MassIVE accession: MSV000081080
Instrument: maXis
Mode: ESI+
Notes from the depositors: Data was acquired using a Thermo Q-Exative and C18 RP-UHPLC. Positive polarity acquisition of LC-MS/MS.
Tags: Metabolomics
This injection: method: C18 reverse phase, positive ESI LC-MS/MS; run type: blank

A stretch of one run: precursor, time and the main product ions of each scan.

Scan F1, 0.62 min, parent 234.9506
strong (>30%): 234.9501 216.9398
medium (5-30%): 199.9267 198.9280 203.9298 204.9441 138.9686 195.9137 218.9032 202.9516 186.9250 183.9115 174.9242 232.9362 182.9519 200.9430 186.9776 202.0742 170.9193 137.0117 112.9908 189.1012 218.9359 132.9056 150.9576 217.9366 170.9597 206.9444

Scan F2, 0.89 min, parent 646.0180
strong (>30%): 644.0079
medium (5-30%): 646.0145 609.7178 484.8529 519.9507 449.8129 504.7643 418.1088 437.4361 552.3058 624.0510 512.8762 542.1450 563.7736 430.8255 477.8093 552.1190 580.7744 450.3105 560.7379 562.7733 472.8295 513.8627 569.7794 492.8303 547.6811 453.1625 622.0563

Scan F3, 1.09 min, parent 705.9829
strong (>30%): 644.0095
medium (5-30%): 645.0045 705.9860 548.8168 474.8720 84.9083 250.8536 342.9315 471.8012 492.8347 500.9707 433.9672 494.3496 516.8728 568.2193 646.0224 508.8459 378.3705 467.4243 558.4431 261.0110 518.7728 549.2454 506.8971 512.2101 544.9490 545.3992 602.0309

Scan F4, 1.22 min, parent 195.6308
strong (>30%): 174.9791 138.9527
medium (5-30%): 156.9668 192.9875 120.9526 134.9476 106.9868 85.0843 170.9609 77.0814 116.9274 172.9970 123.0482 113.9055 133.0042 160.8227 185.9678 191.9164 47.0007 158.9224 152.9564 185.0445 82.0171 136.9303 170.9168 161.9566 118.9222 178.9408

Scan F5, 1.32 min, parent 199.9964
strong (>30%): 156.9715 174.9836 176.9760 158.9703 138.9626
medium (5-30%): 122.9453 106.9936 120.9550 192.9847 142.9633 178.9798 175.9838 157.9623 125.0054 109.0510 134.9556 140.8876 175.9799 165.9992 171.9085 188.9756 110.9755 145.9153 102.9442 175.2100 133.0938 151.1165 168.9293

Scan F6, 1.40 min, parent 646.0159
strong (>30%): 644.0101
medium (5-30%): 512.7100 476.7976 498.3359 571.0997 498.9174 480.4465 327.0544 573.7775 455.3830 454.7808 500.7219 514.5797 569.6231 637.7628 410.0382 483.1781 545.7710 590.7292 537.3743 580.7460 644.1697 444.4410 502.8103 564.7703 628.7382 633.7328 318.9052

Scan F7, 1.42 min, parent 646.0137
strong (>30%): 644.0101
medium (5-30%): 644.0906 646.0154 546.8721 387.8488 524.1205 427.8846 392.8292 499.4192 466.8530 549.7768 185.1771 379.8260 442.8037 480.8387 302.8912 540.0088 396.4466 471.8100 519.8602 430.3471 442.3270 486.4478 555.1174 572.7730 396.8465 462.8456 537.7936

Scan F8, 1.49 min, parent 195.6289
strong (>30%): 174.9798 156.9699
medium (5-30%): 138.9598 120.9520 192.9823 154.0904 164.9864 144.9969 176.9361 172.9958 148.9639 107.0877 170.9248 170.9635 171.9763 118.9179 134.9417 105.9960 135.0549 154.9427 165.0656 143.0026 122.9667 123.9496 172.9553 190.9648 133.9989 188.9755

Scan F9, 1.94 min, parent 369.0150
strong (>30%): 148.8256 200.8782 287.8054 253.9335 266.9669 58.9204 338.8610 288.9836 289.9239 266.1036 297.9913 202.9488 269.9309 353.0627 342.8799 263.9935 271.9302 272.9420 194.9078 207.9495 219.2093 271.0556 287.9538 302.8634 325.9729 182.2267 228.9125 249.8973

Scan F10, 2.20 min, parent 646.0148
strong (>30%): 644.0112
medium (5-30%): 127.0496 530.7723 481.1263 417.0160 515.3102 500.2635 457.1067 467.5103 566.1929 303.0399 371.3846 366.8359 437.7730 588.7495 158.0115 512.7817 555.2672 464.3092 558.7672 568.2998 341.2291 498.2779 564.7322 643.8566 428.8585 520.2771 580.7821

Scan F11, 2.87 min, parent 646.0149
strong (>30%): 644.0094
medium (5-30%): 644.0785 562.2830 351.8795 524.7258 501.2199 444.7719 514.9402 363.7962 94.0849 494.4424 274.8984 453.4842 507.7970 348.8568 304.8664 454.7975 500.4814 545.8961 389.8599 442.3686 373.2143 383.2468 553.7738 564.7558 429.8399 539.8469 553.0957

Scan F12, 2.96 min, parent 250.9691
strong (>30%): 234.9507 198.9307 216.9397
medium (5-30%): 208.9340 113.9671 152.9452 200.9433 206.9861 238.9119 248.9377 172.0988 239.9362 174.9847 116.9318 196.9168 233.2065 172.9684 138.9664 134.9810 142.0652 99.9857 206.0304 179.0819 154.9900 168.9835 236.9502 220.8725 223.0256

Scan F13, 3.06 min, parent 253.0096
strong (>30%): 234.9518 198.9299 216.9412
medium (5-30%): 98.9886 99.9865 236.9506 91.0591 152.9514 224.9386 103.0551 196.9530 200.9487 193.9709 185.9082 172.0936 84.9596 170.9532 213.9327 137.0036 235.9540 177.1107 114.9625 155.0840 188.9659 206.9931 238.8934 172.9735 230.9321

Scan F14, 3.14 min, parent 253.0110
strong (>30%): 234.9505 216.9445 198.9291
medium (5-30%): 242.9191 218.9347 232.9350 172.9056 223.9677 229.0750 230.9268 164.9864 203.9243 217.9250 151.0017 185.0932 200.9302 204.9083 120.9517 197.1010 116.9383 98.9872 165.9069 236.9457 112.9232 134.9394 158.0815 158.9325 174.9808

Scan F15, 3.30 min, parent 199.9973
strong (>30%): 174.9821 140.9589 176.9773
medium (5-30%): 158.9711 122.9472 192.9873 120.9511 156.9651 175.9801 152.9578 111.0823 138.9585 102.9421 106.9928 168.9240 83.0882 109.0779 101.9541 117.9551 153.8905 157.9581 125.0031 171.0441 121.9898 177.9821 184.0693 170.9661 78.9832

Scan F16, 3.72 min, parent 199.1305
strong (>30%): 174.9715 156.9631
medium (5-30%): 138.9537 158.9702 176.9767 175.9716 120.9511 122.9459 194.9966 133.9298 113.9628 99.0287 163.9640 151.9681 146.9448 139.9496 172.9762 158.1390 106.9910 175.0075 157.9566 197.0758 130.9443 172.9579 136.9424 134.9394 170.9636 181.9826

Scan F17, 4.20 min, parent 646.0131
strong (>30%): 644.0072
medium (5-30%): 622.0400 262.1170 484.3672 199.1212 419.8504 522.7878 324.9043 550.8306 185.0689 606.2915 443.3560 460.9955 462.7942 572.7586 144.0505 169.1231 449.3114 508.9491 548.8076 481.2615 412.8493 484.8049 389.2008 431.7793 538.8036 534.2175 551.4327

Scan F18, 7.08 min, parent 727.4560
strong (>30%): 727.4565
medium (5-30%): 549.2736 541.2615 453.3024 413.2857 290.8861
weak (<5%): 484.1093 650.5426 400.8484 430.4792 431.3375 382.8696 89.0556 134.0956 455.2642 670.6940 702.7509 159.9140 249.8723 457.3832 459.8439 271.1539 458.7532 491.9792 596.9007 608.2561 247.0271 420.3476

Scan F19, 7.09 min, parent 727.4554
strong (>30%): 727.4572
weak (<5%): 419.8384 465.8401 565.4982 563.7646 340.2166 671.7654 523.2472 232.0423 620.8971 292.0027 690.4788 367.1560 683.4604 639.3654 568.7742 498.7621 610.7347 292.2338 558.7817 635.2953 724.2510 260.0998 684.2714 460.8080 653.0602 216.0948 244.1238

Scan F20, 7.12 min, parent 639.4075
strong (>30%): 639.4079
weak (<5%): 188.0639 368.0899 205.1611 300.9018 488.8053 297.0554 375.1950 523.2199 345.2327 375.2411 376.2370 390.8545 373.1339 199.0934 492.8042 554.7524 408.8483 438.8528 301.1536 335.1279 562.7974 422.8213 458.0511 620.3176 628.9876 362.2322 409.0814

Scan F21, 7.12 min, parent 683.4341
strong (>30%): 683.4321
medium (5-30%): 301.1329
weak (<5%): 80.9494 383.2198 488.7965 543.2617 262.9159 597.3333 480.2810 319.1290 341.3138 372.3625 383.3366 339.2148 515.4189 414.0177 558.2650 584.7676 167.1022 341.3763 375.1488 259.1261 348.1606 215.1201 644.0033 649.0732 310.9186 383.0876

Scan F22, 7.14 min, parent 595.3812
strong (>30%): 595.3824
weak (<5%): 347.1690 469.2399 171.0633 293.1587 313.8734 499.7702 317.1113 513.7681 227.1234 343.8488 187.0946 213.0516 315.1249 586.7255 133.0822 315.2379 537.3234 592.9053 388.7460 523.2860 466.7843 169.0869 340.2237 380.9581 419.8260 436.1649 489.7944

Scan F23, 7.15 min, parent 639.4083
strong (>30%): 639.4070
medium (5-30%): 357.2317 358.2325 339.2201 345.2385 409.3064 501.5316 537.9872 367.2282 517.2933 180.0862
weak (<5%): 339.1795 566.7939 320.8892 226.9557 253.0657 367.3882 637.1954 312.8845 478.7528 262.0977 393.3652 495.8138 220.9316 301.2121 359.2341 367.8342 421.8038

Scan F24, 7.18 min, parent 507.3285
strong (>30%): 507.3281
medium (5-30%): 421.2181 171.0676 345.2326 424.8265 68.9692 253.1258 275.8982 322.8794 231.0953 321.2098 199.0988 252.1305 215.8143 373.0301 400.3550 321.3559 343.8747 455.2090
weak (<5%): 327.1693 451.3279 504.3513 505.3632 139.0695 339.2162 215.0848 127.1483 184.8824

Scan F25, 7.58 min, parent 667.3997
strong (>30%): 667.4030
medium (5-30%): 521.7474 277.7371 494.7962 152.9991 90.9738 664.4788 209.1208 436.1400 549.4971 344.2618 542.2608 665.4681 315.1285 361.1809 374.9253 653.3850 663.2495 215.0235 340.2494 483.0294 294.9313 348.8358 602.2161 613.2967 343.2286 325.9012 516.7645

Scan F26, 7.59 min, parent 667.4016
strong (>30%): 667.4036
medium (5-30%): 312.2098 445.1452 448.9281 491.1945 507.7928 649.1591 566.7609 412.8412 164.1601 388.8755 574.9350 489.3018 544.9027 311.9464 429.8235 204.1117 311.2621 343.2298 493.1615 222.8208 275.9543 315.1850 424.8388 452.8749 562.7689 199.0959 228.0952

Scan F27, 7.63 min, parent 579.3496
strong (>30%): 579.3508
medium (5-30%): 301.1470 432.1430 341.9457 238.0278 329.1933 157.1232 555.3564 421.1754 222.8743 244.0088 342.9169 519.8014 328.8936 444.3069 155.0321 250.0609 490.8070 327.6514 111.0405 518.7549 183.1000 347.1449 199.0623 395.4538 301.1156 402.8370 424.8225

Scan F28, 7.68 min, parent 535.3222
strong (>30%): 535.3251 285.1733
medium (5-30%): 303.1825 532.3883 267.1646 305.1859 287.1833 304.1831 286.1789 344.9962 249.9854 108.0526 243.9746 61.0187 293.2405 199.0679 451.1379 213.0894 235.0224 353.8439 411.0821 216.0918 409.1797 311.2657 449.2159 451.2182 496.3054 230.0931

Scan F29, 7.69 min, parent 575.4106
strong (>30%): 575.4070 303.1800 285.1750
medium (5-30%): 301.1376 267.1644 267.0482 252.9244 437.2077 303.1473 305.2693 336.0456 509.1466 411.8604 439.4760 286.1729 267.1977 321.1936 338.8648 245.0720 339.8792 441.2323 325.2126 348.9882 375.0178 216.0597 397.3615 573.4175 304.1846

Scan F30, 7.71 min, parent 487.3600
strong (>30%): 487.3612
medium (5-30%): 116.0671 289.7446 192.9948 320.8714 255.0619 482.7062 422.8620 360.8448 330.8400 337.2528 280.9034 240.9226 467.3600 215.9837 281.9105 282.1539 485.1114 199.1156 327.1585 174.0260 342.8727 95.0826 299.8405 181.9692 223.9112 311.2867 310.1793

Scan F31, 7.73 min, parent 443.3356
strong (>30%): 443.3344
medium (5-30%): 193.0002 255.1158 174.9084 137.0606 203.1443 266.2236 382.2240 285.1674 328.2347 151.0700 339.2115 441.3073 290.1270 305.8773 329.1354 139.0015 253.0435 278.9742 396.2050 284.2852 230.9308 357.0257 246.7209 300.9016 408.8078 212.9268 222.9128

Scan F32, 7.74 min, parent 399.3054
strong (>30%): 399.3092
medium (5-30%): 271.9236 135.1172 123.8921 307.0362 258.9084 268.2222 194.9328 225.0787 320.8606 217.0894 231.9270 321.2097 135.9713 149.0585 221.1325 223.1146 289.1493 305.1823 386.8864 264.9310 115.9664 297.3019 357.2887 210.9531 359.2378 270.9214 293.1689

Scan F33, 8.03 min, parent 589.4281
strong (>30%): 589.4272
medium (5-30%): 147.1184 301.1328 366.8665 328.1086 311.2166 339.2159 187.0892 472.2680 158.9702 319.1609 333.2820 523.8203 383.1458 531.4094 297.0725 319.2591 529.8021 531.0795 295.1944 266.9281 322.8670 439.8387 496.8061 283.0900 338.2101 419.0485 473.8072

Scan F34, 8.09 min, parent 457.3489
strong (>30%): 457.3491
medium (5-30%): 171.1144 381.1405 327.2387 250.0043 227.1983 303.1681 418.1983 345.2407 377.2385 199.1801 221.1621 243.0625 236.0261 249.0465 455.1665 295.2455 191.1489 337.1725 132.0888 201.0727 302.2135 321.2383 351.2087 399.1943 201.9278 265.1091 135.1196

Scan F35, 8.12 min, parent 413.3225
strong (>30%): 413.3247
medium (5-30%): 311.1816 301.1432 399.1866 365.1590 411.2888 341.1486 135.1150 241.0405 360.2636 368.1852 139.0086 224.9358 327.2665 193.0087 210.9272 222.9007 327.8818 393.2865 327.2313 340.2202 164.1984 278.1946 146.0186 300.8294 383.1654 169.0508 217.0807

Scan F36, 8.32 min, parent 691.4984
strong (>30%): 691.4991
medium (5-30%): 158.9707 171.0027 343.2151 501.8479 453.2855 476.8237 144.0721 393.0499 393.8978 240.9226 390.8971 399.8183 463.0467 605.2838 300.8886 394.8176 448.8229 294.9417 359.1890 361.1395 451.1802 200.0227 325.2270 510.7852 90.9776 381.1134 361.8312

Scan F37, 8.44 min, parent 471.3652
strong (>30%): 471.3633
medium (5-30%): 256.2729 339.7581 144.9370 355.2549 90.9737 158.9675 140.0723 217.0835 255.2079 327.7627 344.2321 345.2405 299.2520 263.1091 338.8682 195.1132 326.2133 163.8214 339.2379 118.9981 330.1676 411.2188 453.8398 423.2829 132.9905 355.2024 401.2025

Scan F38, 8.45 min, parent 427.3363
strong (>30%): 427.3380
medium (5-30%): 226.9495 209.1868 185.8864 289.1694 156.9512 325.3306 282.1006 158.9611 242.9322 169.0997 381.2101 167.1048 301.2074 424.2835 188.1210 232.9787 90.9737 256.1392 257.1200 99.9925 234.1879 313.1974 327.2194 227.2012 271.1701 291.2284 341.2179

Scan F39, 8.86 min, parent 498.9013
strong (>30%): 90.9775 184.8897 158.9659 453.3405 162.9992 365.2007 327.2809 227.0276
medium (5-30%): 222.9099 204.9134 241.2653 188.0694 440.3767 165.0094 280.9734 228.9577 251.0364 496.2878 292.1012 301.1570 460.7737 257.8955 301.2225 315.1251 240.9165 341.7657 496.8194 113.9544

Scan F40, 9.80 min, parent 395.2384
strong (>30%): 134.0967
medium (5-30%): 322.2553 135.0929 323.2598 379.3130 158.9617 282.2249 324.2652 195.0493 316.6653 387.9819 320.8249 90.9737 277.0814 324.1358 242.8548 182.8994 227.9599 230.1955 395.2403 349.2338 146.0304 189.0848 329.2328 164.0760 178.0457 249.1311 239.0254

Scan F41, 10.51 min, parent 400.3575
strong (>30%): 400.3575
medium (5-30%): 233.0762 287.1553 386.0429 266.1429 90.9777 265.0738 231.0896 361.1474 331.0466 356.2604 162.9964 124.9033 397.3421 123.0705 372.0866 240.1151 355.1933 193.1326 198.0709 341.2026 368.3114 283.1137 315.1806 327.1517 311.1818 172.1389 253.1609

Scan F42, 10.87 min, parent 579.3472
strong (>30%): 579.3492
medium (5-30%): 443.2214 374.2324 535.5549 216.0039 446.9879 384.0681 220.9993 245.0623 301.1773 331.2448 359.1772 191.0250 309.1819 305.0363 307.0290 513.2541 130.0449 241.0087 340.0657 371.1622 158.9624 375.2099 178.9035 345.2101 442.1844 577.4778 285.1404

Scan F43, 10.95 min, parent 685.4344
strong (>30%): 685.4344
medium (5-30%): 354.9760 315.1606 670.9417 91.0592 315.1871 245.0162 158.9653 672.6163 213.0111 470.9559 487.3167 107.9659 151.1655 90.9853 344.2245 177.0077 221.0052 343.2191 683.3930 546.0687 233.0367 344.9929 214.0134 683.4377 281.0703 193.1414 472.1992

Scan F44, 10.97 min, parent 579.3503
strong (>30%): 579.3530 373.2329
medium (5-30%): 327.2304 184.8908 328.2236 175.0167 532.3502 345.2444 299.1840 342.1302 354.1738 176.0307 574.6645 221.0059 541.2440 352.3541 410.0718 374.2314 493.2464 531.2133 208.1736 348.1166 399.1118 158.9629 162.9960 315.1821 341.2063 135.0043

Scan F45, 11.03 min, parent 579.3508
strong (>30%): 579.3491
medium (5-30%): 373.2321 155.0297 327.2324 255.0601 577.4848 156.9863 211.0022 576.4045 447.0854 542.9188 273.9865 258.9150 577.3976 157.9892 519.8969 301.2020 274.1082 299.2008 177.0103 379.1795 445.1330 155.0668 516.4080 315.9339 457.1667 473.1110 535.2292

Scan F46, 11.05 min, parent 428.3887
strong (>30%): 428.3869
medium (5-30%): 90.9757 313.2137 226.9538 327.2198 255.0526 233.0756 220.9997 387.1801 397.3419 357.2251 272.1370 350.2633 426.2931 191.0281 223.0050 373.2261 273.1382 158.9637 371.2432 325.3311 398.3332 255.0748 190.8990 215.1053 288.0789 292.0368 355.2178

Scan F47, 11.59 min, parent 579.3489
strong (>30%): 579.3466
medium (5-30%): 327.2215 445.0781 373.2365 47.9830 311.1218 241.0306 306.9980 530.4977 577.4632 361.1470 107.9762 73.0326 315.1532 231.2737 328.0941 169.0481 237.0320 182.8902 362.2245 493.3205 231.0923 442.2015 353.1076 217.0807 233.0365 391.1368 209.0058

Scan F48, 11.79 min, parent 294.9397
strong (>30%): 115.9632 117.9576
medium (5-30%): 128.9618 158.9626 119.9552 254.2963 159.0859 60.0429 213.9400 162.9961 90.9752 168.9840 211.0404 181.9885 150.9655 167.0900 252.2637 198.9928 151.9784 118.9595 133.9746 137.0192 191.1055 104.9103 197.1044 247.9686 276.2395 132.9726

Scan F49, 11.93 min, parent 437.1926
strong (>30%): 437.1943
medium (5-30%): 162.9968 435.3255 186.0544 332.1933 254.1988 90.9756 371.2157 237.1174 155.0022 146.0904 233.0028 368.1503 138.0164 301.1496 235.0495 298.9664 231.0950 325.2086 327.2288 351.1785 405.2700 435.2017 83.0845 381.1323 215.0962 353.1595 157.9564

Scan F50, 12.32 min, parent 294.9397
strong (>30%): 115.9632 117.9607
medium (5-30%): 135.9700 229.9589 119.9534 90.9776 158.9614 211.9449 133.9586 95.0885 133.9754 97.0839 247.9624 158.9878 150.0749 141.0695 233.9510 106.0616 153.9918 293.1843 102.9483 185.9664 70.9915 180.1157 113.0564 116.9691 255.2859 100.9551

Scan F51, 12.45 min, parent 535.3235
strong (>30%): 535.3260
medium (5-30%): 184.8851 178.9011 101.0709 355.2328 409.1951 125.0988 403.1844 361.1774 174.0657 168.9087 209.1583 178.9993 234.0818 355.0455 255.0565 532.3815 155.0290 343.2227 193.0060 301.2080 354.1732 185.8866 330.0525 365.1476 318.6995 351.1270 140.9915
